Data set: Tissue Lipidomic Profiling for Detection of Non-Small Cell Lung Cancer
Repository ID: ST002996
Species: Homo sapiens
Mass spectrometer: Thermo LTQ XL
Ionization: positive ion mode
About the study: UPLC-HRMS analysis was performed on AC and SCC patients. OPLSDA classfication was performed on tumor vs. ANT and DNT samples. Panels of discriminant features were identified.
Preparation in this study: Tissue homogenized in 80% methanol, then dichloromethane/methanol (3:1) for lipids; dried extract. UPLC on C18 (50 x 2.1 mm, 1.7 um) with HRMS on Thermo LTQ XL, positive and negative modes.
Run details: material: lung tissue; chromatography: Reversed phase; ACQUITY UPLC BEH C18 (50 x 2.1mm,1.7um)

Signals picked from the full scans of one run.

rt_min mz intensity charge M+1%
9.75 629.5494 1.8e6 1 50
9.75 102.1280 1.0e6 - -
9.77 392.2921 1.6e6 - -
9.77 759.6062 1.2e6 - -
9.79 341.3048 4.5e6 - -
9.79 503.2961 1.6e6 - -
9.79 364.2608 1.0e6 - -
9.81 102.0917 3.7e6 - -
9.83 484.2819 3.2e6 1 38
9.83 752.6163 2.5e6 - -
9.83 800.6443 2.4e6 - -
9.83 342.3083 1.8e6 - -
9.83 752.6502 1.4e6 - -
9.83 188.3877 8.1e5 - -
9.83 773.5739 7.0e5 - -
9.85 752.4874 3.5e6 1 50
9.85 758.6036 2.7e6 - -
9.85 752.4683 1.6e6 - -
9.85 753.1320 1.1e6 - -
9.85 149.0233 9.9e5 - -
9.85 760.5129 9.8e5 - -
9.85 741.5234 7.4e5 - -
9.85 228.1957 7.3e5 - -
9.85 747.5681 6.7e5 - -
9.87 701.5314 7.0e5 - -
9.88 256.2634 7.3e5 - -
9.90 502.2925 5.8e6 - -
9.90 480.3082 5.1e6 - -
9.90 462.2976 2.4e6 - -
9.90 361.2736 2.0e6 - -
9.90 188.1368 1.9e6 - -
9.90 562.5276 1.8e6 - -
9.90 615.4961 1.7e6 - -
9.90 802.6520 1.4e6 - -
9.90 175.6331 7.3e5 - -
9.92 313.2734 2.6e6 - -
9.92 797.5859 8.9e5 - -
9.92 118.0653 6.9e5 - -
9.94 340.2926 1.2e6 - -
9.94 811.6348 1.2e6 - -
